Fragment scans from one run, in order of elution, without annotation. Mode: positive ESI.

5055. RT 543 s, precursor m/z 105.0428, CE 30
[61.085, 1000]; [60.081, 579]; [80.915, 317]; [94.129, 296]

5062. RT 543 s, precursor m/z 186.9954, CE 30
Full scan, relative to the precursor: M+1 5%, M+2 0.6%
[104.993, 1000]

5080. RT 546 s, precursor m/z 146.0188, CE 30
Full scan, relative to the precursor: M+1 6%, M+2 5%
[64.059, 1000]; [139.934, 935]; [141.817, 916]; [51.903, 823]; [58.066, 821]

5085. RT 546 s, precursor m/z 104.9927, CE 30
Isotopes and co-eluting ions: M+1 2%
[61.085, 1000]; [85.888, 375]; [60.082, 357]

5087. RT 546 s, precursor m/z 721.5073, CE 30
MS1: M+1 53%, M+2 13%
[59.061, 1000]

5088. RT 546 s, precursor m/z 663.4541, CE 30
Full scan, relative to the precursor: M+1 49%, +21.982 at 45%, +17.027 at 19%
[495.266, 1000]; [439.203, 441]; [551.328, 131]; [383.140, 93]; [57.071, 23]; [327.077, 10]

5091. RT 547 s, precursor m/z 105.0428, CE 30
[61.085, 1000]; [60.082, 774]

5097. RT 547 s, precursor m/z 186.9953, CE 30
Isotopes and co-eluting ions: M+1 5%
[104.993, 1000]

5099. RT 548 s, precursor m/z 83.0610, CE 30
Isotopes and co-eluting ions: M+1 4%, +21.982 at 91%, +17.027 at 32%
[83.061, 1000]; [56.050, 50]

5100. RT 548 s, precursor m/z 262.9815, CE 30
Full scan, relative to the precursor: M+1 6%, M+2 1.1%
[104.993, 1000]; [161.030, 281]; [143.019, 201]; [184.046, 170]; [203.040, 118]; [180.978, 20]; [244.067, 12]; [220.971, 11]; [146.019, 11]

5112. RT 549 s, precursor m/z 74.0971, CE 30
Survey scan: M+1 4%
[74.097, 1000]; [58.066, 195]; [59.074, 194]; [56.050, 21]; [57.034, 8]

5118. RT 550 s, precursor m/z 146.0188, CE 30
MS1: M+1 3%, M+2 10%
[115.025, 1000]; [128.033, 845]; [86.925, 594]; [123.129, 584]; [84.994, 566]

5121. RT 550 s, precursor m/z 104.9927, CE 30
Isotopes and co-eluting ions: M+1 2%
[61.085, 1000]; [60.082, 498]; [79.200, 204]; [61.289, 197]

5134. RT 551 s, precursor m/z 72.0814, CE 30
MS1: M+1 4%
[55.055, 1000]; [72.081, 879]; [57.058, 321]; [56.050, 45]; [53.039, 33]; [70.066, 12]

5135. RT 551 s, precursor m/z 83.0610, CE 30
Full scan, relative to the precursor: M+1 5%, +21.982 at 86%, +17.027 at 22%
[83.061, 1000]; [56.050, 47]; [76.882, 8]; [68.908, 6]

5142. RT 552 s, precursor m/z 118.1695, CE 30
[59.074, 1000]; [58.066, 698]; [72.081, 21]

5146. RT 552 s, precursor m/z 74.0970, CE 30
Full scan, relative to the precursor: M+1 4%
[74.097, 1000]; [58.066, 247]; [59.074, 233]; [56.050, 11]; [57.034, 5]

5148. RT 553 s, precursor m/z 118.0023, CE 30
[59.074, 1000]; [58.066, 701]; [118.003, 37]; [72.081, 26]

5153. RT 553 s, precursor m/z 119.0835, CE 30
[60.077, 1000]; [59.074, 689]; [59.069, 653]; [58.066, 455]; [73.085, 48]

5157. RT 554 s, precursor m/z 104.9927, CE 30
[61.085, 1000]; [60.082, 692]; [59.069, 85]; [58.066, 61]; [59.074, 25]

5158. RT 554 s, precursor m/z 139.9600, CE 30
[96.079, 1000]; [74.097, 697]; [114.089, 128]; [80.995, 39]; [53.000, 39]; [81.056, 39]; [85.890, 17]; [118.936, 16]

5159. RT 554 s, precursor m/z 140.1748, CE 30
[96.079, 1000]; [74.097, 775]; [114.089, 150]; [80.995, 63]; [81.055, 46]; [98.976, 35]; [53.001, 27]; [50.909, 18]

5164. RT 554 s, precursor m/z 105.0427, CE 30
[61.085, 1000]; [60.082, 673]; [59.069, 85]; [58.066, 65]

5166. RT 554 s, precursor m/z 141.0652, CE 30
[75.100, 1000]; [97.082, 396]; [74.097, 280]; [115.093, 181]; [96.079, 112]; [114.089, 50]; [64.016, 41]; [81.998, 26]; [53.000, 24]; [58.974, 22]

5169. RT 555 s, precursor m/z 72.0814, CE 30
[55.055, 1000]; [72.081, 737]; [57.058, 304]; [56.050, 44]; [53.039, 29]

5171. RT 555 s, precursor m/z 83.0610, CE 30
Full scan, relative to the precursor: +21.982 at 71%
[83.061, 1000]; [56.050, 74]; [66.493, 10]

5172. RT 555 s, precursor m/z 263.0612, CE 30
[161.030, 1000]; [143.019, 750]; [184.046, 606]; [203.040, 438]; [104.993, 418]; [244.066, 37]; [222.059, 27]; [173.030, 21]; [263.061, 20]; [191.040, 18]

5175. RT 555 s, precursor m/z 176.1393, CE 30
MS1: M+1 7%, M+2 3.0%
[118.087, 1000]

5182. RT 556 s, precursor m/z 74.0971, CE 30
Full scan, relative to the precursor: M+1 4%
[74.097, 1000]; [58.066, 225]; [59.074, 211]; [56.050, 14]; [57.034, 6]

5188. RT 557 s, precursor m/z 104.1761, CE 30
[60.082, 1000]; [58.066, 98]; [59.074, 34]

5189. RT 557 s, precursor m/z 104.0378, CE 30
[60.082, 1000]; [58.066, 84]; [59.074, 26]

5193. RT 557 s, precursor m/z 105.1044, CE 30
[61.085, 1000]; [60.082, 706]; [59.069, 96]; [58.066, 69]

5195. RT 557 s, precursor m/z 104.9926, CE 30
[61.085, 1000]; [60.082, 688]; [59.069, 101]; [58.066, 65]; [59.074, 24]

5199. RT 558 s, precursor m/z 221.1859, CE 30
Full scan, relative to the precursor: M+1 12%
[104.108, 1000]

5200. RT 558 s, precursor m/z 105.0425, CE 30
[61.085, 1000]; [60.082, 663]; [59.069, 79]; [58.066, 62]

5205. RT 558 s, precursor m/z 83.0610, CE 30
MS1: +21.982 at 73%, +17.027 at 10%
[83.061, 1000]; [56.050, 68]; [76.997, 10]

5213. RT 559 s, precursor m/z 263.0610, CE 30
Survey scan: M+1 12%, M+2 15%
[161.030, 1000]; [143.019, 697]; [184.046, 597]; [203.040, 462]; [104.993, 318]; [244.067, 34]; [173.030, 20]; [220.971, 18]; [175.045, 15]; [185.048, 13]

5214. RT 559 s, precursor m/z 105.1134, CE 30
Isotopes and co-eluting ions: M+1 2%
[105.111, 1000]; [61.085, 207]; [60.082, 145]; [59.069, 20]; [58.066, 11]

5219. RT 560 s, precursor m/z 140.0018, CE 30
[96.079, 1000]; [74.097, 769]; [98.976, 143]; [114.089, 129]; [81.055, 54]; [64.016, 33]; [53.001, 31]; [124.081, 23]; [58.066, 21]

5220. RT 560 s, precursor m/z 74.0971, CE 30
[74.097, 1000]; [58.066, 257]; [59.074, 246]; [56.050, 31]; [57.034, 16]

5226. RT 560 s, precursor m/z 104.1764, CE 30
[60.082, 1000]; [58.066, 85]; [59.074, 34]

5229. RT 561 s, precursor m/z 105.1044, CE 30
[61.085, 1000]; [60.082, 725]; [59.069, 96]; [58.066, 67]

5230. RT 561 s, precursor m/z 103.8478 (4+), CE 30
[60.082, 1000]; [58.066, 86]; [59.074, 28]

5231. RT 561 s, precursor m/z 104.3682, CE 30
[60.082, 1000]; [58.066, 102]; [59.074, 31]

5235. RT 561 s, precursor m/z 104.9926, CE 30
[61.085, 1000]; [60.082, 705]; [59.069, 97]; [58.066, 69]

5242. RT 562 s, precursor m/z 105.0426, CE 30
[61.085, 1000]; [60.082, 729]; [59.069, 98]; [58.066, 67]

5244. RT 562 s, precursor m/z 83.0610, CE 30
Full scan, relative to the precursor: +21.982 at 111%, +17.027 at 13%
[83.061, 1000]; [56.050, 59]; [55.055, 14]; [63.995, 8]

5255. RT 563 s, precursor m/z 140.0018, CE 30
[74.097, 1000]; [96.079, 762]; [98.976, 268]; [114.089, 190]; [81.055, 51]; [53.001, 44]; [80.995, 38]; [116.986, 34]; [78.966, 23]; [64.016, 21]

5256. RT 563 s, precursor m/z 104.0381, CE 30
[403.120, 1000]; [289.795, 922]; [1537.745, 904]; [738.310, 897]; [296.522, 892]; [602.231, 880]; [837.304, 863]; [190.398, 856]; [312.636, 841]; [311.620, 840]

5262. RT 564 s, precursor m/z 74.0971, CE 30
[74.097, 1000]; [58.066, 220]; [59.074, 209]; [56.050, 38]; [57.034, 20]

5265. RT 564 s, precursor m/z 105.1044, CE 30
[61.085, 1000]; [60.082, 683]; [59.069, 75]; [58.066, 73]

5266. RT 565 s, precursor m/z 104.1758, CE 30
[60.082, 1000]; [58.066, 95]; [59.074, 40]

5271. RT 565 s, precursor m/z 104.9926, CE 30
[61.085, 1000]; [60.082, 726]; [59.069, 105]; [58.066, 82]; [59.074, 27]

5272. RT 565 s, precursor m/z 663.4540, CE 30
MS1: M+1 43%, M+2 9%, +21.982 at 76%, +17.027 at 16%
[495.266, 1000]; [439.203, 447]; [551.329, 125]; [383.141, 86]; [57.071, 27]; [663.463, 15]

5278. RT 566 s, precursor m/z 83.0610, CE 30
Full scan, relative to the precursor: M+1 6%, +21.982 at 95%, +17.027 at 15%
[83.061, 1000]; [56.050, 58]; [55.055, 6]

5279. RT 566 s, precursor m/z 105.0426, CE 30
[61.085, 1000]; [60.082, 701]; [59.069, 78]; [58.066, 66]; [105.040, 27]

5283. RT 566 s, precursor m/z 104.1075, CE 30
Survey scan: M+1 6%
[104.107, 1000]; [60.082, 365]; [58.066, 34]; [59.074, 13]

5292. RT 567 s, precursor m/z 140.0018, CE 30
[74.097, 1000]; [96.079, 741]; [98.976, 388]; [114.089, 184]; [116.986, 63]; [140.002, 39]; [81.055, 32]; [80.995, 31]; [64.016, 29]; [94.122, 22]

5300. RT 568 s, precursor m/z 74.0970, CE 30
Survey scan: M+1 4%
[74.097, 1000]; [58.066, 188]; [59.074, 186]; [56.050, 56]; [57.034, 24]

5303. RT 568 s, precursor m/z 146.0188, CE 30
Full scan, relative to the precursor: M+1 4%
[101.913, 1000]; [51.903, 938]

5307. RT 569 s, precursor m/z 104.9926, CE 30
[61.085, 1000]; [60.082, 723]; [59.069, 94]; [58.066, 61]

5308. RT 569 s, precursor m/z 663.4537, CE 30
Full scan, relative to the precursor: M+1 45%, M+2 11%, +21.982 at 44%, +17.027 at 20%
[495.266, 1000]; [439.203, 422]; [551.329, 125]; [383.141, 87]; [57.071, 22]; [327.078, 10]

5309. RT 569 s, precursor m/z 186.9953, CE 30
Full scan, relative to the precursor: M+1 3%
[104.993, 1000]; [113.000, 307]; [67.055, 32]; [146.019, 13]; [113.060, 12]; [154.027, 10]; [57.034, 10]

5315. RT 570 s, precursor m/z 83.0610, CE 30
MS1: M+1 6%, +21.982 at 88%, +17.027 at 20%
[83.061, 1000]; [56.050, 53]; [55.055, 6]; [55.030, 6]

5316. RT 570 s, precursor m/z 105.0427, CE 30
[61.085, 1000]; [60.082, 762]; [61.079, 126]; [59.069, 87]; [58.066, 64]

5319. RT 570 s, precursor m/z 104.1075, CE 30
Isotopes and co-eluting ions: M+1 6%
[104.108, 1000]; [60.082, 362]; [58.066, 32]; [59.074, 10]

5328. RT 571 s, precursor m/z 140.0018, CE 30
[74.097, 1000]; [98.976, 735]; [96.079, 334]; [114.089, 227]; [116.986, 207]; [140.002, 117]; [85.945, 26]; [81.056, 26]; [76.954, 25]; [53.001, 24]

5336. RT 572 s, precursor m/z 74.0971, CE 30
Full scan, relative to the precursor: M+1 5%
[74.097, 1000]; [58.066, 141]; [59.074, 135]; [56.050, 60]; [57.034, 29]

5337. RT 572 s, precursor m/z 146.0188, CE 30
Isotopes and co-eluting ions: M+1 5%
[134.056, 1000]; [110.885, 882]; [93.046, 758]; [85.890, 747]

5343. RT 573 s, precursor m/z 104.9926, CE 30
[61.085, 1000]; [60.081, 749]; [59.069, 104]; [58.066, 49]

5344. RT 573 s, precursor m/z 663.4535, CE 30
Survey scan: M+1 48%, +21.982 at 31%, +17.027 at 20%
[495.266, 1000]; [439.203, 433]; [551.329, 132]; [383.141, 86]; [57.071, 29]

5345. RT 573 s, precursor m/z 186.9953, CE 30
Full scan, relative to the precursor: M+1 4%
[104.993, 1000]; [67.055, 32]; [85.065, 13]; [113.060, 12]

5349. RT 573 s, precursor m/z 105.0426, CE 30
[61.085, 1000]; [60.082, 691]; [59.069, 84]; [58.066, 77]; [105.040, 32]

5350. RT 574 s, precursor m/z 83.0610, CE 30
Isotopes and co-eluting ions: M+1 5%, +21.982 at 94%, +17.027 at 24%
[83.061, 1000]; [56.050, 46]; [55.055, 6]

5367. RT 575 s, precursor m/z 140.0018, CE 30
[74.097, 1000]; [98.976, 716]; [116.986, 262]; [96.079, 226]; [114.089, 193]; [140.002, 155]; [134.996, 63]; [58.066, 29]; [81.056, 26]; [56.965, 22]

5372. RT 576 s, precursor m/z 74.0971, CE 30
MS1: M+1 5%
[74.097, 1000]; [59.074, 106]; [58.066, 105]; [56.050, 58]; [57.034, 29]

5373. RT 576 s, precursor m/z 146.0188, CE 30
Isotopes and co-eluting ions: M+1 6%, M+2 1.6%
[110.981, 1000]; [58.991, 976]; [54.984, 901]

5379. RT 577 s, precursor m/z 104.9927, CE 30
[61.085, 1000]; [60.082, 652]; [59.069, 77]; [58.066, 65]

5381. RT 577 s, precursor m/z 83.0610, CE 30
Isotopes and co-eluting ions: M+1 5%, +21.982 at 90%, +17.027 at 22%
[83.061, 1000]; [56.050, 54]

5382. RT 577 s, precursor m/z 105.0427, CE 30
[61.085, 1000]; [60.082, 677]; [59.069, 88]; [58.066, 76]

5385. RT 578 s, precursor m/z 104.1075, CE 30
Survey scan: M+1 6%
[104.107, 1000]; [60.082, 332]; [58.066, 28]; [59.074, 13]

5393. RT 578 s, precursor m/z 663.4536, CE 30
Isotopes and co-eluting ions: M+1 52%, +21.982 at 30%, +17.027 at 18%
[495.266, 1000]; [439.203, 427]; [551.329, 135]; [383.141, 84]; [57.071, 29]; [327.078, 10]

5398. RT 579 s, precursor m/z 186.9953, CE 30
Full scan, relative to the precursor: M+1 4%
[104.993, 1000]; [146.019, 14]; [67.055, 11]

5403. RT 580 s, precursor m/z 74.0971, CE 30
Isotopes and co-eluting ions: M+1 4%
[74.097, 1000]; [58.066, 101]; [59.074, 100]; [56.050, 71]; [57.034, 33]; [57.045, 8]

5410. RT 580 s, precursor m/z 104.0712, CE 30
[60.082, 1000]; [58.066, 174]; [59.074, 30]

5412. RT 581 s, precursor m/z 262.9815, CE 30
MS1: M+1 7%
[104.993, 1000]; [85.029, 31]; [180.978, 20]; [86.032, 14]; [161.030, 11]; [146.019, 11]; [143.019, 10]

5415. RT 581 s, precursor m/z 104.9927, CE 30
[61.085, 1000]; [60.082, 670]; [59.069, 245]; [58.066, 128]

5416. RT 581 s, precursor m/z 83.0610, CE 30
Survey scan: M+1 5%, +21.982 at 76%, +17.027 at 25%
[83.061, 1000]; [56.050, 56]

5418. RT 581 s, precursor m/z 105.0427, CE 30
[61.085, 1000]; [60.082, 742]; [59.069, 313]; [58.066, 152]

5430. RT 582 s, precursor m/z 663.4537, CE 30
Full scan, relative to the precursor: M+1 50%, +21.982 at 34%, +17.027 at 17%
[495.266, 1000]; [439.203, 440]; [551.329, 135]; [383.141, 81]; [57.071, 27]

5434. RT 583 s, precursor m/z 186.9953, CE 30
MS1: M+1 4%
[104.993, 1000]; [146.019, 11]

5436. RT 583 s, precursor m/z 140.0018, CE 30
[74.097, 1000]; [98.976, 547]; [116.986, 221]; [114.089, 189]; [96.079, 175]; [140.002, 153]; [134.997, 55]; [64.016, 36]; [56.966, 26]; [58.066, 19]

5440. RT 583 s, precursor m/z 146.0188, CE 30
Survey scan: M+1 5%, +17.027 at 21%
[114.092, 1000]; [128.108, 915]; [51.944, 745]

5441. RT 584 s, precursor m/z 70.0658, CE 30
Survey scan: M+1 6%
[70.066, 1000]; [68.050, 21]

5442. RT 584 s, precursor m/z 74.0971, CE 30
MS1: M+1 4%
[74.097, 1000]; [58.066, 98]; [59.074, 89]; [56.050, 83]; [57.034, 41]; [57.045, 11]

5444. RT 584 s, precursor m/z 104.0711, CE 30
[58.066, 1000]; [60.082, 896]; [104.071, 127]; [59.074, 33]

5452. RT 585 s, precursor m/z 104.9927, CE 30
[59.069, 1000]; [61.085, 775]; [60.082, 515]; [58.066, 378]

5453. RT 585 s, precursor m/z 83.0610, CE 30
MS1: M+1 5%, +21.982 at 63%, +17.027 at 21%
[83.061, 1000]; [56.050, 51]

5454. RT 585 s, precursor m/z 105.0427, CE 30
[59.069, 1000]; [61.085, 892]; [60.082, 597]; [58.066, 373]

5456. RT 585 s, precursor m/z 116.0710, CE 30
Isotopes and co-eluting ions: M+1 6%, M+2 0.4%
[70.066, 1000]; [116.071, 218]

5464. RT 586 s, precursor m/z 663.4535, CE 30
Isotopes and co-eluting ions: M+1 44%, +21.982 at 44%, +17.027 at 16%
[495.266, 1000]; [439.203, 436]; [551.328, 132]; [383.141, 86]; [57.071, 23]

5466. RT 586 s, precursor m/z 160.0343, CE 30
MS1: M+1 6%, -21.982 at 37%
[160.035, 1000]; [116.047, 96]; [72.081, 21]; [101.060, 8]; [60.081, 5]

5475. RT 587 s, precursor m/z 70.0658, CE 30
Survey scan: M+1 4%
[70.066, 1000]; [68.050, 20]

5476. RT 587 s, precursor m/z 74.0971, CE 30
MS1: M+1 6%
[74.097, 1000]; [56.050, 95]; [58.066, 79]; [59.074, 75]; [57.034, 47]; [57.045, 10]; [70.066, 6]

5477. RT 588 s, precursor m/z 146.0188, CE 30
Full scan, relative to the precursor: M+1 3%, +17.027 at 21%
[51.950, 1000]; [54.925, 923]; [109.042, 917]

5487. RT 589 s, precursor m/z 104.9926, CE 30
[61.085, 1000]; [60.082, 713]; [59.069, 325]; [58.066, 150]; [59.063, 48]

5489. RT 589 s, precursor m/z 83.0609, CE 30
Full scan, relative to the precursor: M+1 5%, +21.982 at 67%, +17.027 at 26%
[83.061, 1000]; [56.050, 52]; [55.055, 6]

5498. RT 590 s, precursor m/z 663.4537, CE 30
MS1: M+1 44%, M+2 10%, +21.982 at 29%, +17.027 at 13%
[495.266, 1000]; [439.203, 447]; [551.328, 139]; [383.140, 93]; [57.071, 30]

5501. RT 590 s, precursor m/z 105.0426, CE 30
[61.085, 1000]; [60.082, 712]; [59.069, 338]; [58.066, 147]

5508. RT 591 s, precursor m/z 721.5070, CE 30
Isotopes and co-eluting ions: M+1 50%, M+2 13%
[59.061, 1000]

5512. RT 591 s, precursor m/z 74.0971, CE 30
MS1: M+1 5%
[74.097, 1000]; [56.050, 101]; [58.066, 71]; [59.074, 68]; [57.034, 43]; [57.045, 8]; [70.066, 6]

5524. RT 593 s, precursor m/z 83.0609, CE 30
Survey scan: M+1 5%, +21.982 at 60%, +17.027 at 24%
[83.061, 1000]; [56.050, 53]

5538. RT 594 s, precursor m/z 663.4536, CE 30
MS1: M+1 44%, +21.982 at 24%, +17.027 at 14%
[495.266, 1000]; [439.204, 447]; [551.329, 131]; [383.141, 86]; [57.071, 29]

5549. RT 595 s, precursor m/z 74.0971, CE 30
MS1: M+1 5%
[74.097, 1000]; [56.050, 92]; [59.074, 61]; [58.066, 61]; [57.034, 39]; [57.045, 6]; [70.066, 5]

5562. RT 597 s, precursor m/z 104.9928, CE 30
[61.085, 1000]; [60.082, 775]; [59.069, 169]; [61.079, 127]; [58.066, 86]

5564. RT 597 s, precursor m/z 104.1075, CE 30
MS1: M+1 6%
[104.107, 1000]; [60.082, 302]; [58.066, 55]; [59.074, 11]

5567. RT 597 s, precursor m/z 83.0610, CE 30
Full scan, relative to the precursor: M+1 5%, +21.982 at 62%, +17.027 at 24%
[83.061, 1000]; [56.050, 48]

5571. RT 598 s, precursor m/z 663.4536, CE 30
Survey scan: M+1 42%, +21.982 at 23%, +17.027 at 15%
[495.266, 1000]; [439.203, 422]; [551.329, 143]; [383.141, 78]; [57.071, 25]

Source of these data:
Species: Mus musculus
Mass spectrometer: Thermo Q Exactive HF-X Orbitrap
Extract: acetonitrile/methanol/water 4/4/2
Material: Liver
Treatment: fed (control)
Method: HILIC positive mode
Genotype: wild type
Sample: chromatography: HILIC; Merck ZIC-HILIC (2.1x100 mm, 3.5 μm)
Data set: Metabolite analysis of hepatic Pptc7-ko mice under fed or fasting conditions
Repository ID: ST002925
